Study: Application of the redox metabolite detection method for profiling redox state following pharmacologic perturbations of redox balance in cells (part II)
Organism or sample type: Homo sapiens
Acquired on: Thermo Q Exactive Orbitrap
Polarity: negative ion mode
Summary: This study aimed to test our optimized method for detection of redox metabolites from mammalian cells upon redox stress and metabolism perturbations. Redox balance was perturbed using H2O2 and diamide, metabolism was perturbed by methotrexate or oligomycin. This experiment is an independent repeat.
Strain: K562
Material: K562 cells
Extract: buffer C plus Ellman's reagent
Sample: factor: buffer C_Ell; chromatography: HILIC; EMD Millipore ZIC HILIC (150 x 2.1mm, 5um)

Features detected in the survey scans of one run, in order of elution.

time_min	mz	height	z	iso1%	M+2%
9.10	337.042	1.9e5	-	-	-
9.10	230.067	1.8e5	-	-	-
9.10	339.057	1.7e5	-	-	-
9.10	305.052	1.2e5	-	-	-
9.10	297.883	9.9e4	-	-	-
9.10	304.070	9.0e4	-	-	-
9.10	256.236	9.0e4	-	-	-
9.10	282.252	8.2e4	-	-	-
9.10	291.131	7.8e4	-	-	-
9.10	624.230	7.7e4	-	-	-
9.10	286.982	7.0e4	-	-	-
9.10	356.150	6.9e4	-	-	-
9.10	349.059	6.9e4	-	-	-
9.10	394.069	6.6e4	-	-	-
9.10	341.073	6.5e4	-	-	-
9.10	459.170	6.2e4	-	-	-
9.10	381.111	6.2e4	-	-	-
9.12	399.096	3.4e5	1	23	-
9.12	382.064	2.9e5	1	6	-
9.12	398.100	9.3e4	-	-	-
9.14	787.122	7.6e5	1	42	-
9.14	145.055	4.1e5	-	-	-
9.14	125.006	3.0e5	-	-	-
9.14	506.096	2.2e5	1	9	-
9.14	116.072	2.1e5	-	-	-
9.14	458.082	2.1e5	-	-	-
9.14	349.042	1.2e5	-	-	-
9.14	432.129	9.7e4	-	-	-
9.14	393.066	7.7e4	-	-	-
9.16	343.077	4.6e5	-	-	-
9.17	147.066	7.9e5	-	-	-
9.17	378.074	4.4e5	-	-	-
9.17	426.937	1.6e5	-	-	-
9.19	395.030	2.7e5	-	-	-
9.21	143.108	7.7e5	-	-	-
9.21	316.035	2.4e5	-	-	-
9.21	321.014	2.1e5	-	-	-
9.23	300.026	6.0e4	-	-	-
9.25	647.140	5.9e5	1	11	-
9.25	72.993	5.8e5	-	-	-
9.25	79.957	4.9e5	-	-	-
9.25	522.036	2.6e5	-	-	-
9.26	624.069	2.7e5	1	17	24
9.26	412.032	8.6e4	-	-	-
9.28	341.052	7.7e5	-	-	-
9.28	351.029	4.2e5	-	-	-
9.30	471.106	1.4e5	1	19	-
9.30	498.042	8.8e4	-	-	-
9.30	646.052	7.4e4	-	-	-
9.32	114.020	9.6e5	-	-	-
9.32	83.014	9.5e5	-	-	-
9.32	457.091	5.8e5	-	-	-
9.32	596.121	5.1e5	-	-	-
9.32	231.062	4.2e5	-	-	-
9.32	389.014	4.1e5	-	-	-
9.35	350.050	5.4e5	-	-	-
9.35	521.034	4.0e5	-	-	-
9.35	432.924	3.9e5	-	-	-
9.35	393.014	3.8e5	1	6	-
9.39	161.046	9.3e5	-	-	-
9.39	173.009	8.9e5	-	-	-
9.39	567.005	3.8e5	-	-	-
9.39	433.174	3.8e5	-	-	-
9.39	514.019	3.3e5	-	-	-
9.41	375.016	9.8e4	1	12	-
9.42	565.038	8.8e5	1	6	2
9.42	351.080	6.0e5	-	-	-
9.42	549.058	3.6e5	1	20	-
9.42	91.774	3.6e5	-	-	-
9.44	698.181	9.5e4	1	31	-
9.44	520.036	9.0e4	-	-	-
9.46	253.002	5.5e5	-	-	-
9.46	373.029	3.7e5	-	-	-
9.46	478.069	3.2e5	-	-	-
9.46	391.034	2.9e5	-	-	-
9.46	529.087	2.9e5	-	-	-
9.46	372.087	2.8e5	-	-	-
9.46	603.086	2.4e5	-	-	-
9.48	685.138	8.4e4	-	-	-
9.48	501.217	7.5e4	-	-	-
9.48	372.032	6.8e4	-	-	-
9.49	182.009	6.8e5	-	-	-
9.49	369.057	3.8e5	-	-	-
9.49	375.038	2.9e5	-	-	-
9.49	571.054	2.4e5	1	14	-
9.49	225.099	2.3e5	1	4	-
9.49	663.154	2.2e5	-	-	-
9.49	334.072	1.5e5	-	-	-
9.51	573.032	3.7e5	1	14	-
9.53	197.007	6.4e5	-	-	-
9.53	535.027	5.9e5	-	-	-
9.53	273.093	3.5e5	-	-	-
9.53	483.106	3.2e5	-	-	-
9.53	412.063	2.3e5	-	-	-
9.53	351.080	1.8e5	-	-	-
9.53	361.047	1.6e5	-	-	-
9.53	487.202	1.5e5	-	-	-
9.53	530.090	1.5e5	-	-	-
9.53	346.057	1.3e5	-	-	-
9.53	551.069	1.2e5	-	-	-
9.53	393.049	1.1e5	-	-	-
9.55	389.050	9.2e4	-	-	-
9.57	138.020	6.0e5	-	-	-
9.57	690.175	5.0e5	1	12	5
9.57	397.131	3.7e5	1	17	-
9.57	396.999	3.7e5	1	28	-
9.57	119.035	3.2e5	-	-	-
9.57	305.052	2.3e5	-	-	-
9.57	161.009	1.8e5	-	-	-
9.57	283.265	1.5e5	-	-	-
9.57	556.107	1.2e5	-	-	-
9.57	339.201	1.2e5	-	-	-
9.57	250.093	9.5e4	-	-	-
9.57	323.063	9.0e4	-	-	-
9.57	250.145	8.5e4	-	-	-
9.57	546.128	8.4e4	-	-	-
9.57	369.069	8.3e4	-	-	-
9.59	309.019	3.3e5	1	6	-
9.59	573.148	2.6e5	1	31	-
9.59	277.057	1.4e5	-	-	-
9.59	550.118	8.5e4	-	-	-
9.60	341.052	9.6e5	1	15	1
9.60	717.193	6.5e5	1	27	-
9.60	154.062	5.9e5	-	-	-
9.60	213.017	2.6e5	-	-	-
9.60	251.052	1.5e5	-	-	-
9.60	337.042	1.1e5	-	-	-
9.60	297.883	9.2e4	-	-	-
9.60	383.047	8.9e4	-	-	-
9.60	223.028	8.4e4	-	-	-
9.60	269.249	8.1e4	-	-	-
9.60	374.087	8.1e4	-	-	-
9.60	245.040	7.5e4	-	-	-
9.60	249.150	7.5e4	-	-	-
9.60	294.052	7.2e4	-	-	-
9.60	370.060	6.4e4	-	-	-
9.62	245.056	1.2e5	-	-	-
9.62	314.113	8.4e4	-	-	-
9.64	397.116	6.5e5	1	16	-
9.64	146.039	5.9e5	-	-	-
9.64	226.049	4.7e5	-	-	-
9.64	287.102	4.4e5	-	-	-
9.64	307.074	4.0e5	1	3	-
9.64	257.091	3.8e5	-	-	-
9.64	200.070	3.7e5	-	-	-
9.64	175.000	3.4e5	-	-	-
9.64	724.226	3.2e5	-	-	-
9.64	199.171	2.3e5	-	-	-
9.64	229.959	1.9e5	-	-	-
9.64	90.971	1.8e5	-	-	-
9.64	110.985	1.7e5	-	-	-
9.64	306.052	1.6e5	-	-	-
9.64	445.092	1.6e5	-	-	-
9.64	339.058	1.6e5	-	-	-
9.64	328.128	1.3e5	-	-	-
9.64	536.030	1.1e5	-	-	-
9.64	239.060	1.1e5	-	-	-
9.64	349.121	9.6e4	-	-	-
9.64	242.080	9.4e4	-	-	-
9.64	275.013	9.0e4	-	-	-
9.64	312.086	8.6e4	-	-	-
9.64	345.065	8.4e4	-	-	-
9.64	537.022	7.4e4	-	-	-
9.64	333.019	6.7e4	-	-	-
9.64	265.020	6.7e4	-	-	-
9.64	295.885	6.7e4	-	-	-
9.64	551.120	6.5e4	-	-	-
9.64	346.041	6.2e4	-	-	-
9.64	317.114	5.8e4	-	-	-
9.66	548.191	7.2e5	1	22	-
9.67	427.126	9.4e5	1	15	-
9.67	95.962	8.3e5	-	-	-
9.67	365.126	6.9e5	1	5	-
9.67	218.036	6.0e5	-	-	-
9.67	688.215	5.9e5	1	26	5
9.67	167.035	5.5e5	-	-	-
9.67	505.144	5.3e5	1	32	2
9.67	112.041	3.4e5	-	-	-
9.67	123.993	3.2e5	-	-	-
9.67	337.094	3.1e5	-	-	-
9.67	871.282	2.8e5	-	-	-
9.67	98.974	2.5e5	-	-	-
9.67	322.079	2.4e5	1	2	-
9.67	900.260	2.3e5	-	-	-
9.67	146.037	2.2e5	-	-	-
9.67	338.073	1.3e5	-	-	-
9.67	235.171	1.2e5	-	-	-
9.67	534.160	1.1e5	1	8	-
9.67	262.018	9.1e4	-	-	-
9.67	222.039	8.3e4	-	-	-
9.67	229.059	7.5e4	-	-	-
9.69	695.249	5.6e5	1	41	5
9.69	514.138	2.2e5	1	11	-
9.71	168.028	9.4e5	-	-	-
9.71	156.030	7.1e5	-	-	-
9.71	315.081	5.6e5	1	20	-
9.71	147.043	5.3e5	-	-	-
9.71	152.060	4.8e5	-	-	-
9.71	659.234	3.3e5	1	40	-
9.71	351.094	2.9e5	1	6	-
9.71	344.061	2.9e5	-	-	-
9.71	130.088	2.9e5	-	-	-
9.71	185.969	2.7e5	-	-	-
9.71	131.054	2.6e5	-	-	-
9.71	533.139	2.4e5	1	54	-
9.71	220.033	1.6e5	-	-	-
9.71	357.108	1.4e5	-	-	-
9.71	277.145	1.1e5	-	-	-
9.71	282.252	9.2e4	-	-	-
9.71	293.099	9.1e4	-	-	-
9.71	512.178	8.4e4	-	-	-
9.71	343.077	8.4e4	-	-	-
9.71	241.218	7.2e4	-	-	-
9.71	527.127	6.6e4	-	-	-
9.71	353.009	6.6e4	-	-	-
9.71	278.047	6.6e4	-	-	-
9.74	131.083	7.8e5	-	-	-
9.74	174.089	6.0e5	-	-	-
9.74	175.037	3.7e5	-	-	-
9.74	166.054	3.0e5	-	-	-
9.74	101.061	2.0e5	-	-	-
9.74	357.155	1.6e5	-	-	-
9.74	228.064	1.5e5	-	-	-
9.74	202.004	1.4e5	-	-	-
9.74	342.558	8.6e4	-	-	-
9.74	623.728	7.5e4	-	-	-
9.78	381.543	3.6e5	-	-	-
9.78	481.541	2.1e5	-	-	-
9.78	352.078	1.3e5	-	-	-
9.78	366.069	7.9e4	-	-	-
9.78	239.140	7.1e4	-	-	-
9.78	247.094	7.0e4	-	-	-
9.78	343.126	6.7e4	-	-	-
9.78	380.048	6.0e4	-	-	-
9.82	160.062	3.3e5	-	-	-
9.82	300.049	3.2e5	-	-	-
9.82	869.193	3.1e5	-	-	-
9.82	252.022	2.1e5	-	-	-
9.82	454.572	1.7e5	2	41	-
9.82	343.092	1.7e5	-	-	-
9.82	118.051	1.6e5	-	-	-
9.82	205.529	1.5e5	-	-	-
9.82	303.012	1.0e5	-	-	-
9.82	365.038	9.1e4	-	-	-
9.82	284.055	9.0e4	-	-	-
9.82	160.008	9.0e4	-	-	-
9.82	353.054	9.0e4	-	-	-
9.82	503.115	8.6e4	-	-	-
9.82	76.238	8.6e4	-	-	-
9.82	473.081	8.6e4	-	-	-
9.82	254.698	8.5e4	-	-	-
9.82	76.237	8.4e4	-	-	-
9.82	226.018	8.0e4	-	-	-
9.82	364.992	7.8e4	-	-	-
9.82	254.079	7.7e4	-	-	-
9.82	527.034	6.9e4	-	-	-
9.82	257.982	6.5e4	-	-	-
9.82	249.150	6.3e4	-	-	-
9.82	376.042	5.8e4	-	-	-
9.84	267.072	5.7e5	1	12	-
9.84	286.051	2.3e5	-	-	-
9.84	443.105	1.4e5	-	-	-
9.84	301.066	1.0e5	-	-	-
9.85	174.017	9.6e5	-	-	-
9.85	123.999	3.8e5	-	-	-
9.85	481.040	3.8e5	1	22	-
9.85	412.065	3.4e5	1	20	-
9.85	260.071	2.5e5	-	-	-
9.85	391.033	2.4e5	-	-	-
9.85	459.067	2.0e5	-	-	-
9.85	393.049	1.8e5	-	-	-
9.85	76.970	1.8e5	-	-	-
9.85	308.063	1.7e5	-	-	-
9.85	105.997	1.5e5	-	-	-
9.85	507.057	1.5e5	1	45	-
9.85	116.072	1.4e5	-	-	-
9.85	98.025	1.4e5	-	-	-
9.85	98.967	1.3e5	-	-	-
9.85	491.128	1.1e5	-	-	-
9.85	374.042	1.0e5	-	-	-
9.85	487.127	9.4e4	-	-	-
9.85	628.073	8.8e4	-	-	-
9.85	250.145	8.8e4	-	-	-
9.85	229.977	8.5e4	-	-	-
9.85	307.115	7.9e4	-	-	-
9.85	326.044	7.3e4	-	-	-
9.85	278.999	7.2e4	-	-	-
9.85	504.089	6.5e4	-	-	-
9.85	337.079	6.4e4	-	-	-
9.89	272.054	8.2e5	1	7	-
9.89	525.037	6.6e5	1	29	-
9.89	197.057	4.6e5	-	-	-
9.89	375.038	4.0e5	-	-	-
9.89	137.041	3.6e5	-	-	-
9.89	315.097	2.9e5	-	-	-
9.89	108.004	2.1e5	-	-	-
9.89	354.073	2.0e5	-	-	-
9.89	125.766	1.4e5	-	-	-
9.89	389.013	1.3e5	-	-	-
9.89	330.045	1.2e5	-	-	-
9.89	95.980	1.0e5	-	-	-
9.89	270.073	9.6e4	-	-	-
9.89	133.027	9.3e4	-	-	-
9.89	174.964	9.3e4	-	-	-
9.89	334.126	8.3e4	-	-	-
9.89	406.010	7.4e4	-	-	-
9.89	541.002	7.2e4	-	-	-
9.89	502.752	5.9e4	-	-	-
9.91	287.050	1.7e5	-	-	-
9.91	326.027	7.3e4	-	-	-
9.91	335.062	7.1e4	-	-	-
9.92	675.073	9.0e5	1	22	8
9.92	75.009	6.5e5	-	-	-
9.92	503.086	6.2e5	-	-	-
9.92	226.084	3.7e5	-	-	-
9.92	304.079	2.2e5	-	-	-
9.92	304.076	2.0e5	-	-	-
9.92	304.047	2.0e5	-	-	-
9.92	193.024	1.9e5	-	-	-
9.92	154.004	1.8e5	-	-	-
9.92	503.005	1.6e5	-	-	-
9.92	154.997	1.5e5	-	-	-
9.92	132.035	1.5e5	-	-	-
9.92	210.034	1.3e5	-	-	-
9.92	203.050	1.3e5	-	-	-
9.92	129.056	1.2e5	-	-	-
9.92	200.986	1.1e5	-	-	-
9.92	256.237	1.1e5	-	-	-
9.92	241.218	9.0e4	-	-	-
9.92	390.037	7.9e4	-	-	-
9.92	379.029	7.9e4	-	-	-
9.92	187.988	7.8e4	-	-	-
9.92	335.017	7.6e4	-	-	-
9.92	382.551	6.5e4	-	-	-
9.92	154.015	6.4e4	-	-	-
9.92	403.557	6.3e4	-	-	-
9.92	233.964	6.0e4	-	-	-
9.92	248.984	6.0e4	-	-	-
9.94	343.021	4.0e5	-	-	-
9.96	363.034	4.8e5	1	20	-
9.96	229.012	3.4e5	-	-	-
9.96	199.991	1.4e5	-	-	-
9.96	697.056	1.1e5	-	-	-
9.96	253.002	9.1e4	-	-	-
9.96	223.029	8.8e4	-	-	-
9.96	466.003	8.5e4	-	-	-
9.96	320.063	8.1e4	-	-	-
9.96	502.024	7.1e4	-	-	-
9.96	226.018	6.9e4	-	-	-
9.96	229.977	6.0e4	-	-	-
9.98	620.141	1.1e5	-	-	-
9.98	381.045	1.1e5	-	-	-
9.99	435.079	6.4e5	1	22	-
9.99	175.014	1.2e5	-	-	-
9.99	663.135	1.1e5	-	-	-
9.99	135.045	1.1e5	-	-	-
9.99	164.057	9.9e4	-	-	-
9.99	198.986	9.8e4	-	-	-
9.99	991.168	8.9e4	-	-	-
9.99	274.057	8.4e4	-	-	-
9.99	447.992	7.8e4	-	-	-
9.99	303.045	6.4e4	-	-	-
9.99	112.040	6.3e4	-	-	-
9.99	319.031	6.2e4	-	-	-
10.01	346.056	2.6e5	-	-	-
10.01	416.028	1.1e5	-	-	-
10.01	341.110	6.7e4	-	-	-
10.01	670.169	6.5e4	-	-	-
10.03	714.095	9.3e5	1	23	-
10.03	446.034	4.6e5	1	22	9
10.03	80.965	3.0e5	-	-	-
10.03	382.043	2.1e5	-	-	-
10.03	87.045	2.1e5	-	-	-
10.03	122.025	1.3e5	-	-	-
10.03	736.076	1.2e5	-	-	-
10.03	251.052	1.2e5	-	-	-
10.03	197.996	8.8e4	-	-	-
10.03	118.005	8.2e4	-	-	-
10.03	158.127	7.6e4	-	-	-
10.03	593.079	7.1e4	-	-	-
10.03	387.068	6.8e4	-	-	-
10.03	509.082	6.1e4	-	-	-
10.03	113.036	5.9e4	-	-	-
10.03	110.991	5.8e4	-	-	-
10.03	257.982	5.8e4	-	-	-
10.03	136.041	5.8e4	-	-	-
10.05	308.099	6.9e4	-	-	-
10.07	112.052	9.3e5	-	-	-
10.07	393.096	4.9e5	1	13	-
10.07	259.023	3.9e5	-	-	-
10.07	429.059	3.9e5	1	14	-
10.07	698.140	3.0e5	1	29	-
10.07	604.132	3.0e5	1	20	-
10.07	166.015	1.8e5	-	-	-
10.07	81.046	1.5e5	-	-	-
10.07	637.061	1.5e5	1	20	-
10.07	84.009	1.4e5	-	-	-
10.07	210.038	1.4e5	-	-	-
10.07	163.062	1.1e5	-	-	-
10.07	925.132	1.0e5	-	-	-
